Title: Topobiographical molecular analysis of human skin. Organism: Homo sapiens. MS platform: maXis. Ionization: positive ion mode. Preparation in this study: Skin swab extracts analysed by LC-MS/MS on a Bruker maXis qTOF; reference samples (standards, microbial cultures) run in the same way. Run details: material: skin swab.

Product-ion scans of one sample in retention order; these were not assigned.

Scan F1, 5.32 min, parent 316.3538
m/z 149.059 100.0%; 105.033 16.7%; 150.061 11.5%; 106.085 9.3%; 279.232 6.3%; 95.085 5.4%; 111.114 4.6%; 193.156 4.4%; 203.174 4.3%; 261.187 4.2%

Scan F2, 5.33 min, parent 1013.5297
m/z 451.241 100.0%; 654.283 72.2%; 833.349 70.4%; 196.140 68.5%; 331.202 62.9%; 1011.510 59.3%; 111.083 57.4%; 187.149 53.7%; 420.201 53.7%; 577.355 51.9%

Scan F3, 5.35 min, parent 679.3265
m/z 365.134 100.0%; 337.104 53.0%; 338.106 13.0%; 366.137 12.8%; 367.144 5.2%; 160.992 4.5%; 147.116 4.2%; 366.225 4.2%; 339.107 4.0%; 387.066 3.7%

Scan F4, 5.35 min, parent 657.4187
m/z 339.109 100.0%; 338.107 85.4%; 340.112 46.5%; 337.104 42.7%; 105.034 17.6%; 341.110 12.4%; 500.318 12.4%; 150.063 9.5%; 227.125 9.5%; 149.061 8.6%

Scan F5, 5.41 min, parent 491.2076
m/z 334.094 100.0%; 149.061 15.1%; 335.092 13.5%; 475.106 13.5%; 489.283 11.9%; 371.081 11.1%; 389.106 10.3%; 105.029 10.0%; 267.053 8.6%; 374.778 8.6%

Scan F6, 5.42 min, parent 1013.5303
m/z 391.231 100.0%; 713.314 84.4%; 773.328 84.4%; 1010.481 75.3%; 331.209 72.7%; 653.289 58.4%; 192.090 57.1%; 593.266 55.8%; 227.144 54.5%; 211.062 45.4%

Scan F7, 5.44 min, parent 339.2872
m/z 337.104 100.0%; 163.075 2.1%

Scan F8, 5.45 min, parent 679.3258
m/z 365.135 100.0%; 337.106 43.7%; 366.139 32.9%; 361.230 9.4%; 339.112 4.6%; 338.107 4.5%; 340.257 3.6%; 362.247 3.5%; 677.311 3.3%; 367.207 3.1%

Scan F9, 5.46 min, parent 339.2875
m/z 337.104 100.0%; 163.074 3.1%; 337.236 2.4%

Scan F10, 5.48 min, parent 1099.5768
m/z 859.367 100.0%; 739.331 80.9%; 920.393 77.5%; 619.282 67.4%; 799.355 59.6%; 679.313 53.9%; 919.392 48.3%; 861.402 47.2%; 195.116 46.1%; 979.411 46.1%

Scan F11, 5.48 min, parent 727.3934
m/z 117.071 100.0%; 145.104 100.0%; 387.231 78.3%; 225.165 65.2%; 511.655 65.2%; 725.456 65.2%; 691.433 58.7%; 105.068 56.6%; 119.084 56.6%; 184.131 56.6%

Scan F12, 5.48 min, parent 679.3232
m/z 365.136 100.0%; 337.105 60.4%; 366.138 13.9%; 338.108 13.5%; 367.138 6.1%; 163.109 5.9%; 387.211 4.8%; 123.083 4.3%; 677.401 4.3%; 646.402 3.6%

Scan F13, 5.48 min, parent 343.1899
m/z 163.075 100.0%; 105.033 57.2%; 164.079 25.3%; 310.150 6.8%; 341.172 6.8%; 99.044 6.5%; 125.097 6.3%; 175.146 6.3%; 117.006 6.0%; 256.100 6.0%

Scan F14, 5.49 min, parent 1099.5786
m/z 799.349 100.0%; 679.299 76.1%; 739.331 71.7%; 1095.504 71.7%; 740.338 68.5%; 980.422 67.4%; 919.389 63.0%; 183.115 61.9%; 859.374 56.5%; 417.239 54.3%

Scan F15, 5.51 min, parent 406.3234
m/z 371.242 100.0%; 227.128 26.0%; 228.130 17.7%; 372.245 17.7%; 245.138 12.6%; 202.155 11.4%; 403.709 8.4%; 362.153 8.1%; 97.062 7.8%; 357.398 7.2%

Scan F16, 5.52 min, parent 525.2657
m/z 523.331 100.0%; 471.355 80.9%; 365.130 69.0%; 179.144 66.7%; 393.252 66.7%; 109.062 61.9%; 200.153 61.9%; 295.201 61.9%; 145.100 59.5%; 277.208 59.5%

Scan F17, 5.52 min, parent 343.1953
m/z 163.075 100.0%; 105.033 74.3%; 164.078 19.7%; 291.197 7.7%; 193.124 6.6%; 194.121 6.4%; 136.119 5.6%; 250.200 5.4%; 291.236 5.4%; 105.069 5.2%

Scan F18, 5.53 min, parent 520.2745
m/z 149.059 100.0%; 293.100 53.2%; 193.087 36.6%; 337.129 34.5%; 105.032 25.7%; 150.062 25.7%; 163.074 12.3%; 294.108 12.0%; 503.186 11.0%; 518.256 10.7%

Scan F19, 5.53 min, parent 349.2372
m/z 347.274 100.0%; 135.116 80.6%; 187.078 80.6%; 167.105 77.4%; 159.110 71.0%; 301.158 71.0%; 233.075 67.7%; 280.023 67.7%; 311.143 67.7%; 314.253 67.7%

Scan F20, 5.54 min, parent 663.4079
m/z 337.103 100.0%; 349.195 94.8%; 227.125 64.9%; 107.085 52.0%; 249.108 49.3%; 365.129 49.3%; 620.215 44.1%; 337.232 42.8%; 621.359 41.6%; 648.405 41.6%

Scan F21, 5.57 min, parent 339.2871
m/z 337.104 100.0%; 337.234 7.4%; 163.072 4.4%; 111.077 3.0%; 308.171 3.0%; 209.114 2.9%; 284.844 2.8%; 319.150 2.8%; 105.036 2.7%; 195.100 2.7%

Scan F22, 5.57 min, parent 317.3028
m/z 149.059 100.0%; 105.034 26.7%; 150.061 13.7%; 245.224 13.0%; 281.247 10.4%; 137.128 9.0%; 155.141 7.4%; 253.254 7.4%; 263.236 6.9%; 299.256 6.9%

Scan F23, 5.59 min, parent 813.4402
m/z 453.224 100.0%; 145.099 88.7%; 251.178 88.7%; 195.114 82.2%; 633.280 74.2%; 117.068 67.7%; 131.086 67.7%; 197.129 64.5%; 183.116 59.7%; 171.117 56.4%

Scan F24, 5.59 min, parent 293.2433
m/z 223.132 100.0%; 151.111 76.5%; 291.198 67.7%; 275.200 66.6%; 247.200 57.8%; 163.108 43.1%; 109.064 42.1%; 278.223 42.1%; 257.190 41.2%; 259.205 40.2%

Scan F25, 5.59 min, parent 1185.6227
m/z 1065.465 100.0%; 766.351 91.6%; 885.379 90.4%; 1005.430 75.9%; 945.405 65.1%; 503.286 61.5%; 946.410 59.1%; 205.103 50.6%; 825.386 50.6%; 1125.482 49.4%

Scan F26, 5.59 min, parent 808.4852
m/z 731.349 100.0%; 371.223 52.8%; 431.243 46.4%; 311.199 45.6%; 732.356 43.2%; 671.329 38.4%; 181.097 33.6%; 251.178 32.8%; 141.071 31.2%; 191.086 28.8%

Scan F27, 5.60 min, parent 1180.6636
m/z 945.406 100.0%; 1065.434 83.3%; 1125.469 83.3%; 1065.466 79.6%; 1005.426 77.8%; 285.160 70.4%; 1180.652 66.6%; 249.122 62.9%; 325.196 62.9%; 825.370 62.9%

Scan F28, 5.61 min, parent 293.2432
m/z 151.111 100.0%; 275.203 73.4%; 139.115 32.9%; 163.108 30.8%; 152.113 25.9%; 191.141 23.8%; 175.114 21.7%; 219.095 21.0%; 247.202 21.0%; 161.094 19.6%

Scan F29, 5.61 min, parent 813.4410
m/z 105.069 100.0%; 129.071 98.6%; 195.116 98.6%; 119.082 70.5%; 143.083 69.1%; 252.180 67.6%; 251.179 63.4%; 196.119 62.0%; 155.086 60.6%; 169.098 60.6%

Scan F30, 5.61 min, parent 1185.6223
m/z 945.413 100.0%; 1125.465 92.8%; 1005.431 91.9%; 1065.457 74.8%; 885.391 73.0%; 946.413 65.8%; 1066.459 63.9%; 825.375 58.6%; 886.383 57.7%; 705.320 56.8%

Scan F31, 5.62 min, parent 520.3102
m/z 163.075 100.0%; 117.091 45.7%; 105.033 40.5%; 265.106 33.5%; 221.116 24.3%; 164.077 23.7%; 369.133 20.2%; 239.129 13.9%; 266.110 13.0%; 143.103 12.7%

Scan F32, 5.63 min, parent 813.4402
m/z 251.179 100.0%; 169.100 63.3%; 312.201 52.9%; 393.198 52.9%; 813.435 48.6%; 223.142 45.6%; 196.129 41.2%; 197.128 39.7%; 92.060 36.8%; 336.182 36.8%

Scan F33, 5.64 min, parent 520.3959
m/z 163.074 100.0%; 184.071 52.0%; 117.090 41.3%; 104.107 35.3%; 221.114 30.0%; 369.133 30.0%; 164.076 27.0%; 105.033 25.3%; 207.068 18.0%; 124.998 17.3%

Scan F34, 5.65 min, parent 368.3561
m/z 366.140 100.0%; 307.262 31.8%; 106.085 22.2%; 161.140 15.9%; 226.233 15.4%; 277.220 15.4%; 307.303 15.4%; 365.137 15.4%; 352.269 14.8%; 95.089 13.8%

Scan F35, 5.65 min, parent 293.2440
m/z 277.218 100.0%; 291.186 63.8%; 291.125 60.3%; 159.122 51.7%; 191.075 48.3%; 180.114 44.8%; 235.135 44.8%; 137.064 43.1%; 151.112 41.4%; 153.126 41.4%

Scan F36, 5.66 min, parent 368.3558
m/z 366.139 100.0%; 307.263 65.5%; 308.261 16.2%; 267.158 15.3%; 95.085 11.4%; 187.081 11.4%; 244.084 11.4%; 248.198 11.4%; 121.104 10.9%; 129.055 10.0%

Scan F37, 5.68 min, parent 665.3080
m/z 351.119 100.0%; 337.105 45.6%; 352.123 40.3%; 338.109 14.4%; 349.162 7.4%; 663.436 7.1%; 633.370 6.1%; 663.292 5.4%; 353.123 5.1%; 351.212 4.6%

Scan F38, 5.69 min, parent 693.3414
m/z 365.137 100.0%; 351.118 51.0%; 366.138 31.9%; 352.122 17.7%; 163.112 14.2%; 519.338 13.9%; 691.346 13.5%; 507.262 12.2%; 690.398 12.2%; 691.439 11.8%

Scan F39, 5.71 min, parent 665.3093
m/z 351.119 100.0%; 337.103 68.8%; 338.107 24.0%; 352.124 20.9%; 663.395 10.5%; 254.213 6.1%; 650.432 6.0%; 663.320 5.0%; 339.109 4.9%; 528.270 4.1%

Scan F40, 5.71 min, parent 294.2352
m/z 112.039 100.0%; 261.222 80.9%; 292.196 61.9%; 135.082 59.5%; 215.123 59.5%; 219.170 59.5%; 211.062 57.2%; 217.201 57.2%; 247.175 57.2%; 267.051 57.2%

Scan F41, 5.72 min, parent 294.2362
m/z 277.217 100.0%; 275.203 61.9%; 137.099 37.2%; 112.039 25.7%; 217.131 24.8%; 179.112 23.8%; 209.126 23.8%; 224.213 22.9%; 237.221 22.9%; 130.080 21.9%

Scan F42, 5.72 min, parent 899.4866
m/z 277.193 100.0%; 91.054 86.0%; 105.070 54.4%; 337.214 50.9%; 317.186 49.1%; 278.200 42.1%; 479.236 39.5%; 819.397 39.5%; 419.221 38.6%; 599.285 37.7%

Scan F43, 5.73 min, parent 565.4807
m/z 294.204 100.0%; 295.206 22.7%; 563.345 12.1%; 272.223 11.3%; 106.035 6.6%; 532.065 6.6%; 407.212 6.2%; 91.056 5.6%; 298.163 5.2%; 563.282 5.0%

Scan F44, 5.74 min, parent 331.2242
m/z 149.059 100.0%; 105.032 20.0%; 150.063 13.0%; 222.119 4.0%; 106.037 3.8%; 137.092 3.8%; 121.098 3.4%; 155.109 3.3%; 193.122 3.3%; 209.117 3.3%

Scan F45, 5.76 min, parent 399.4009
m/z 296.294 100.0%; 297.296 25.3%; 141.111 4.0%; 298.297 4.0%; 397.272 3.7%; 265.128 2.6%; 282.213 2.6%; 283.156 2.6%; 184.072 2.5%; 257.154 2.5%

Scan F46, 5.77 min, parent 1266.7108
m/z 1211.506 100.0%; 1151.489 67.4%; 1031.438 61.2%; 1091.480 59.2%; 207.113 45.9%; 529.297 41.8%; 971.422 41.8%; 1092.467 38.8%; 169.098 37.7%; 1152.479 37.7%

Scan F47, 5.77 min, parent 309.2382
m/z 291.196 100.0%; 165.090 18.4%; 292.202 16.3%; 153.090 10.8%; 263.198 9.8%; 245.191 8.7%; 125.094 8.2%; 171.102 8.1%; 273.185 7.6%; 123.045 6.8%

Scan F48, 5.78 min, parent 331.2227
m/z 149.059 100.0%; 105.033 25.3%; 150.061 8.8%; 295.221 3.4%; 251.022 3.3%; 315.131 3.3%; 246.107 3.1%; 149.099 2.9%; 179.139 2.9%; 288.196 2.9%

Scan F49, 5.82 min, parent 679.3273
m/z 365.136 100.0%; 337.104 57.0%; 366.140 31.7%; 338.109 13.3%; 367.140 7.4%; 658.438 3.0%; 337.202 2.9%; 676.420 2.9%; 417.304 2.8%; 677.406 2.7%

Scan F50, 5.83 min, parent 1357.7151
m/z 1298.567 100.0%; 1297.550 82.9%; 1177.503 69.9%; 1237.529 67.1%; 1238.533 64.4%; 221.134 39.1%; 1118.479 38.4%; 1117.491 36.3%; 1178.503 33.6%; 1057.464 30.1%

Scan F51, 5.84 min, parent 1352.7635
m/z 1297.544 100.0%; 1237.518 72.5%; 1298.539 35.1%; 1117.485 31.6%; 258.137 30.4%; 1177.510 28.6%; 555.314 28.1%; 1238.532 27.5%; 1178.510 26.3%; 183.113 25.1%

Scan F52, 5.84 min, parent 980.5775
m/z 603.314 100.0%; 903.420 90.7%; 169.097 76.6%; 663.339 75.0%; 117.069 70.4%; 223.149 70.4%; 145.099 68.8%; 249.160 68.8%; 131.087 64.1%; 221.132 61.0%

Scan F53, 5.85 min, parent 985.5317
m/z 117.069 100.0%; 171.118 98.3%; 671.448 91.6%; 505.249 86.4%; 625.297 81.4%; 685.315 78.0%; 805.358 71.2%; 745.337 67.8%; 199.148 66.1%; 363.236 66.1%

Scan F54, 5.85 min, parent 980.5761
m/z 903.424 100.0%; 303.212 92.3%; 183.115 76.0%; 904.427 73.1%; 167.082 54.8%; 129.067 53.8%; 625.298 47.1%; 565.279 45.2%; 145.100 41.3%; 905.436 40.4%

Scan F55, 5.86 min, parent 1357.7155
m/z 1297.546 100.0%; 1238.532 71.4%; 1237.526 70.3%; 1298.560 62.9%; 1353.600 52.0%; 1177.502 35.4%; 1299.548 29.7%; 1177.524 27.4%; 1178.492 26.9%; 1057.456 26.3%

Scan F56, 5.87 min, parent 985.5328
m/z 685.321 100.0%; 363.224 93.0%; 364.234 93.0%; 981.481 89.5%; 745.360 86.0%; 209.132 82.5%; 247.145 79.0%; 141.068 73.7%; 153.123 73.7%; 131.087 71.9%

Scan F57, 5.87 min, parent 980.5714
m/z 423.253 100.0%; 925.406 80.7%; 483.273 69.3%; 303.207 55.7%; 424.257 38.6%; 363.232 35.0%; 544.293 25.7%; 926.413 24.3%; 315.163 23.6%; 903.430 23.6%

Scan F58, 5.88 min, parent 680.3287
m/z 365.135 100.0%; 337.105 48.0%; 366.138 26.5%; 338.104 25.8%; 339.104 5.3%; 338.180 4.1%; 591.385 4.0%; 675.401 3.6%; 205.083 3.3%; 319.199 3.3%

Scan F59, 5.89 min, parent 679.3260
m/z 337.104 100.0%; 365.136 88.5%; 338.106 26.1%; 366.140 13.6%; 337.198 7.0%; 339.107 6.3%; 677.423 3.5%; 367.140 3.0%

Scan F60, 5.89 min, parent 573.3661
m/z 313.272 100.0%; 365.136 79.6%; 337.102 31.5%; 314.274 29.6%; 537.281 24.2%; 261.109 20.8%; 338.099 17.3%; 109.101 15.8%; 393.239 15.4%; 394.236 15.4%

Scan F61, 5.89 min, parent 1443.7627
m/z 1263.538 100.0%; 1323.559 97.1%; 1383.585 88.7%; 1325.558 80.3%; 1384.582 66.2%; 1324.586 52.1%; 1024.463 49.3%; 1144.505 47.9%; 821.419 46.5%; 1439.653 43.6%

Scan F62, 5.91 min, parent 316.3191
m/z 149.059 100.0%; 106.086 98.5%; 105.034 33.5%; 255.232 26.5%; 150.061 10.9%; 259.176 7.0%; 106.037 6.1%; 125.059 5.8%; 136.086 5.8%; 260.038 5.8%

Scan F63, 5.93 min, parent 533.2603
m/z 362.128 100.0%; 503.136 30.3%; 105.033 20.3%; 363.130 18.8%; 163.074 17.2%; 504.144 9.3%; 531.363 5.3%; 295.083 3.2%; 521.147 3.1%; 364.126 2.9%

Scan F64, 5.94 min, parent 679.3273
m/z 337.105 100.0%; 365.136 63.5%; 366.139 19.5%; 338.109 19.2%; 367.145 4.8%; 339.109 2.9%

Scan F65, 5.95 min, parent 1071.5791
m/z 891.407 100.0%; 449.264 72.8%; 155.087 68.5%; 233.130 68.5%; 771.356 67.1%; 389.248 65.7%; 107.086 61.4%; 471.237 61.4%; 169.100 57.1%; 1068.516 57.1%

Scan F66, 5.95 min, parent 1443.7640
m/z 1383.583 100.0%; 1323.562 54.2%; 1384.591 52.1%; 1324.568 47.2%; 1263.539 34.7%; 1385.592 32.0%; 1143.494 30.6%; 1203.521 29.9%; 1440.672 27.8%; 1386.568 24.3%

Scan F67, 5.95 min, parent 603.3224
m/z 365.137 100.0%; 261.110 65.9%; 366.139 25.3%; 337.104 21.1%; 601.374 19.5%; 262.112 15.3%; 227.131 13.8%; 221.101 10.7%; 431.203 10.7%; 437.206 10.3%

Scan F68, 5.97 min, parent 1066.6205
m/z 329.230 100.0%; 237.159 80.3%; 389.245 77.5%; 831.382 76.1%; 891.386 71.8%; 141.071 69.0%; 143.088 66.2%; 147.112 64.8%; 509.294 63.4%; 145.099 62.0%

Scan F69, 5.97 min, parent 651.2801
m/z 337.105 100.0%; 338.108 28.6%; 649.436 15.7%; 307.155 5.9%; 133.097 4.9%; 163.071 4.9%; 441.719 4.9%; 643.408 4.9%; 430.266 4.4%; 619.423 4.1%

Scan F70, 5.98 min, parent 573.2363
m/z 337.104 100.0%; 261.108 50.0%; 365.134 49.2%; 233.074 18.9%; 243.156 16.9%; 195.136 16.1%; 227.165 16.1%; 555.353 15.7%; 518.822 15.4%; 366.133 14.6%

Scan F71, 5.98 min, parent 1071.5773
m/z 1068.514 100.0%; 509.286 90.4%; 831.375 88.4%; 651.324 86.5%; 771.355 86.5%; 155.085 82.7%; 143.084 80.8%; 1067.521 80.8%; 129.070 73.1%; 449.271 71.2%

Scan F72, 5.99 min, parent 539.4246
m/z 530.850 100.0%; 233.188 39.0%; 531.351 39.0%; 537.329 30.9%; 475.286 29.3%; 537.246 29.3%; 121.064 27.6%; 177.112 26.8%; 227.122 26.0%; 149.095 24.4%

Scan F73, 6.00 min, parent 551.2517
m/z 149.059 100.0%; 193.086 43.3%; 105.033 16.1%; 194.091 9.9%; 341.100 9.1%; 150.063 7.7%; 385.129 6.1%; 106.035 3.5%; 342.104 3.0%; 163.074 2.3%

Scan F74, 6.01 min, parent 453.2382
m/z 133.086 100.0%; 177.113 76.0%; 209.118 35.9%; 221.136 35.0%; 144.078 32.5%; 277.214 32.5%; 321.248 32.5%; 106.035 29.9%; 326.216 26.5%; 166.091 24.8%

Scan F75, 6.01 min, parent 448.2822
m/z 163.075 100.0%; 149.060 87.1%; 105.032 56.9%; 165.076 16.0%; 173.108 8.6%; 118.078 8.3%; 295.062 8.3%; 91.062 8.0%; 199.122 8.0%; 307.149 8.0%

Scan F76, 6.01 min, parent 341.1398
m/z 163.074 100.0%; 105.033 64.1%; 164.078 19.4%; 149.061 11.8%; 339.107 9.1%; 339.115 7.4%; 106.036 5.7%; 302.149 5.7%; 303.199 5.7%; 291.157 5.4%

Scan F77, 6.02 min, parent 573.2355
m/z 365.136 100.0%; 337.105 60.7%; 149.059 52.3%; 261.108 38.0%; 338.106 28.2%; 366.139 24.5%; 227.125 22.7%; 571.363 20.4%; 233.080 19.9%; 155.108 18.1%

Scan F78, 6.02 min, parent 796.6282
m/z 233.187 100.0%; 780.524 77.0%; 779.525 70.8%; 149.137 50.8%; 212.116 49.3%; 669.802 46.2%; 779.513 46.2%; 119.086 44.6%; 331.185 44.6%; 227.056 43.1%

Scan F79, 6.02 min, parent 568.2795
m/z 149.059 100.0%; 193.084 56.0%; 105.033 45.8%; 341.101 44.0%; 566.424 14.9%; 106.033 12.4%; 342.100 12.4%; 331.221 11.3%; 227.068 10.9%; 453.341 10.9%

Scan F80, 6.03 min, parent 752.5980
m/z 735.490 100.0%; 233.186 60.9%; 736.495 52.9%; 303.146 48.3%; 368.156 39.1%; 255.105 34.5%; 737.488 34.5%; 131.068 32.2%; 133.088 32.2%; 131.084 31.0%

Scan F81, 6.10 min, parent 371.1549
m/z 105.033 100.0%; 163.074 86.2%; 353.268 36.1%; 106.035 27.3%; 164.079 22.1%; 293.057 12.0%; 309.094 11.3%; 354.275 11.3%; 310.096 10.8%; 253.020 9.3%

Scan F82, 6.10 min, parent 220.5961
m/z 209.065 100.0%; 105.033 51.3%; 218.069 30.2%; 163.074 28.0%; 197.012 21.6%; 178.998 13.7%; 215.020 11.7%; 191.051 10.8%; 106.037 10.6%; 160.988 9.5%

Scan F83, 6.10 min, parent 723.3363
m/z 381.110 100.0%; 382.113 25.5%; 383.109 11.3%; 384.108 3.0%; 379.152 2.4%; 135.079 2.1%

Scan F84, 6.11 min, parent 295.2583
m/z 277.215 100.0%; 151.111 36.7%; 278.218 16.0%; 249.216 14.2%; 163.148 12.8%; 259.205 12.8%; 133.100 11.5%; 231.212 11.0%; 125.095 10.8%; 145.095 10.4%

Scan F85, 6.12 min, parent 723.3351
m/z 381.111 100.0%; 382.113 30.6%; 383.110 11.0%; 551.296 2.3%; 384.108 2.1%

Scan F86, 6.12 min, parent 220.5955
m/z 105.034 100.0%; 209.067 45.5%; 163.075 45.2%; 197.016 28.4%; 218.068 28.1%; 160.990 19.2%; 215.020 11.1%; 179.002 9.6%; 95.051 8.1%; 161.992 7.2%

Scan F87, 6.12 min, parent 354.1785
m/z 163.075 100.0%; 105.034 60.5%; 293.120 60.1%; 294.119 19.3%; 304.071 10.8%; 307.177 10.8%; 314.133 10.8%; 349.783 10.8%; 317.277 10.3%; 169.121 9.9%

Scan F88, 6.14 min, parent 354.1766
m/z 105.033 100.0%; 163.076 87.9%; 334.220 47.0%; 146.105 42.4%; 347.107 42.4%; 244.081 39.4%; 275.137 37.9%; 293.110 37.9%; 164.076 33.3%; 275.238 33.3%

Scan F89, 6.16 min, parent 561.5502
m/z 107.082 100.0%; 121.106 100.0%; 527.323 100.0%; 544.497 94.4%; 523.347 88.9%; 357.233 86.1%; 366.149 83.4%; 427.195 77.8%; 88.007 75.0%; 135.119 72.2%

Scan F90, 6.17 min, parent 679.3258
m/z 365.136 100.0%; 337.104 46.0%; 366.137 26.3%; 338.108 9.6%; 367.140 7.7%

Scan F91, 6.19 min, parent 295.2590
m/z 277.216 100.0%; 278.218 22.8%; 151.111 21.4%; 161.133 19.7%; 249.219 15.7%; 107.085 8.6%; 153.092 8.4%; 241.198 8.2%; 221.155 7.5%; 185.131 7.0%

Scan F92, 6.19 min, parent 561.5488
m/z 95.086 100.0%; 543.481 93.5%; 559.345 91.3%; 133.099 78.3%; 525.464 78.3%; 544.471 71.7%; 417.365 69.6%; 524.343 63.0%; 123.119 58.7%; 129.068 58.7%

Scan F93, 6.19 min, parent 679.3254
m/z 365.134 100.0%; 337.104 52.2%; 366.137 26.9%; 338.108 10.3%; 337.205 3.3%; 677.381 2.8%; 320.194 2.6%; 385.218 2.5%; 105.034 2.4%

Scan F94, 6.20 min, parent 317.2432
m/z 149.058 100.0%; 105.033 43.7%; 263.236 28.0%; 150.062 23.3%; 161.132 18.9%; 245.224 17.9%; 165.135 11.3%; 179.145 11.0%; 246.225 11.0%; 288.112 9.7%

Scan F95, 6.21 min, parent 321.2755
m/z 263.234 100.0%; 245.234 51.7%; 303.233 33.3%; 281.250 32.2%; 133.102 31.0%; 149.134 27.6%; 265.099 27.6%; 319.114 27.6%; 185.052 26.4%; 314.718 26.4%

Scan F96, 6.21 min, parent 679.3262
m/z 365.135 100.0%; 337.106 43.9%; 366.138 33.2%; 338.108 8.9%; 337.204 3.3%; 367.139 3.1%; 343.222 2.7%; 319.195 2.3%; 320.198 2.2%; 338.208 2.2%

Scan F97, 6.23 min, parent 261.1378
m/z 218.066 100.0%; 151.144 82.3%; 149.127 76.5%; 245.228 76.5%; 183.099 73.5%; 219.216 73.5%; 203.098 70.6%; 133.104 67.6%; 213.037 61.8%; 217.160 61.8%

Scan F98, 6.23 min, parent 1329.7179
m/z 1269.545 100.0%; 1270.542 90.6%; 1210.526 87.5%; 1326.635 80.2%; 1209.524 67.7%; 1089.486 61.4%; 647.365 52.1%; 969.441 50.0%; 1271.568 50.0%; 1149.502 47.9%

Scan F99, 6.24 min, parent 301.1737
m/z 245.078 100.0%; 133.105 81.7%; 111.117 71.7%; 245.228 70.0%; 151.112 65.0%; 150.095 46.7%; 105.034 41.7%; 113.057 41.7%; 142.086 41.7%; 223.083 41.7%

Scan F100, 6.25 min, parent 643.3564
m/z 365.137 100.0%; 366.141 34.4%; 640.412 12.7%; 343.224 10.2%; 349.236 7.1%; 367.134 6.5%; 610.411 6.0%; 628.372 5.8%; 301.137 5.6%; 605.443 5.6%

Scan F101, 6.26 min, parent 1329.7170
m/z 1209.536 100.0%; 1210.537 87.6%; 1269.567 61.9%; 1270.560 56.7%; 1149.503 50.5%; 1150.510 50.5%; 1029.455 42.3%; 969.427 39.2%; 1089.481 37.1%; 197.132 36.1%

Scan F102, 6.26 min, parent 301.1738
m/z 245.081 100.0%; 180.090 85.3%; 125.097 73.5%; 198.002 73.5%; 247.093 73.5%; 179.176 70.6%; 276.157 70.6%; 227.098 67.7%; 285.270 67.7%; 279.059 64.7%

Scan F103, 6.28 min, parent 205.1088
m/z 149.022 100.0%; 121.030 14.3%; 150.029 13.1%; 152.028 6.8%; 94.038 6.6%; 106.037 5.9%; 175.032 5.4%; 194.975 5.4%; 188.034 4.8%; 93.036 4.5%

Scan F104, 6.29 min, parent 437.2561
m/z 279.056 100.0%; 307.135 86.0%; 261.041 77.4%; 297.062 77.4%; 222.994 67.7%; 279.105 67.7%; 241.002 49.4%; 251.075 47.3%; 253.077 44.1%; 435.326 44.1%

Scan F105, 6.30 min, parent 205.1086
m/z 149.022 100.0%; 105.034 12.8%; 150.025 10.0%; 151.032 8.8%; 203.055 7.9%; 114.972 7.6%; 121.031 7.3%; 98.973 7.0%; 163.939 7.0%; 187.097 7.0%

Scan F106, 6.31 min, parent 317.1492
m/z 149.058 100.0%; 105.033 35.3%; 150.064 11.0%; 138.058 8.4%; 115.916 7.8%; 95.082 7.5%; 253.140 7.5%; 106.036 7.2%; 261.046 7.2%; 277.119 7.2%

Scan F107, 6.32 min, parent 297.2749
m/z 169.122 100.0%; 279.232 74.8%; 109.101 21.8%; 127.112 21.0%; 123.116 20.7%; 280.234 19.0%; 155.144 14.3%; 153.127 13.6%; 137.133 13.4%; 251.236 13.3%

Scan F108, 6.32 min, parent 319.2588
m/z 317.206 100.0%; 259.084 40.6%; 246.107 39.1%; 277.189 39.1%; 279.159 37.5%; 151.094 35.9%; 149.054 34.4%; 151.065 34.4%; 264.087 34.4%; 287.185 34.4%

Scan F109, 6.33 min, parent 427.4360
m/z 324.326 100.0%; 325.328 20.3%; 111.123 3.1%; 399.172 3.1%; 161.100 2.9%; 324.654 2.8%; 115.055 2.7%; 203.121 2.7%; 248.092 2.7%; 129.068 2.5%

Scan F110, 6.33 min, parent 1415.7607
m/z 1295.566 100.0%; 443.198 98.6%; 1355.591 93.1%; 1296.563 83.3%; 1412.636 77.8%; 1235.562 76.4%; 1175.528 68.1%; 437.185 54.2%; 1356.613 52.8%; 1357.594 45.8%

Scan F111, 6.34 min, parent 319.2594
m/z 317.206 100.0%; 259.090 60.9%; 187.146 52.2%; 155.038 50.0%; 179.973 50.0%; 113.133 47.8%; 296.152 45.6%; 133.083 43.5%; 215.175 43.5%; 276.332 43.5%

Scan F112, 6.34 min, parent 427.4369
m/z 324.326 100.0%; 325.331 34.2%; 409.351 4.2%; 370.108 3.7%; 149.057 3.6%; 411.311 3.6%; 113.106 3.4%; 127.106 3.4%; 410.340 3.4%; 167.012 3.3%

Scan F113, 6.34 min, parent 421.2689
m/z 341.267 100.0%; 342.270 18.8%; 239.152 10.0%; 419.284 8.8%; 343.265 7.9%; 259.004 7.3%; 244.093 7.0%; 260.250 7.0%; 353.202 7.0%; 171.136 6.7%

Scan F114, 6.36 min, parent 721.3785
m/z 379.150 100.0%; 365.134 85.7%; 380.152 32.4%; 366.137 23.7%; 381.113 8.1%; 383.141 7.9%; 303.093 7.1%; 337.099 6.0%; 247.214 5.8%; 680.259 5.6%

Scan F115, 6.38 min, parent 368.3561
m/z 366.138 100.0%; 106.086 51.2%; 307.259 22.5%; 327.197 15.3%; 345.204 12.3%; 346.211 9.0%; 365.143 8.4%; 339.701 7.4%; 137.102 7.2%; 308.269 7.2%

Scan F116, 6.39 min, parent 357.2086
m/z 163.075 100.0%; 177.091 33.3%; 105.032 25.7%; 119.047 15.1%; 319.222 8.6%; 183.139 6.4%; 120.054 6.1%; 355.282 5.1%; 164.077 4.1%; 291.238 4.1%

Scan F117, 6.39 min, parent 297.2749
m/z 183.138 100.0%; 279.231 80.8%; 251.237 67.7%; 153.127 63.1%; 233.225 22.1%; 261.220 21.9%; 169.157 21.5%; 280.235 17.8%; 135.116 16.1%; 252.240 13.3%

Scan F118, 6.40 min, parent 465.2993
m/z 385.291 100.0%; 386.297 14.7%; 463.302 12.5%; 401.160 4.0%; 419.173 4.0%; 151.115 3.7%; 437.177 3.5%; 173.110 3.4%; 386.340 3.3%; 428.256 3.3%
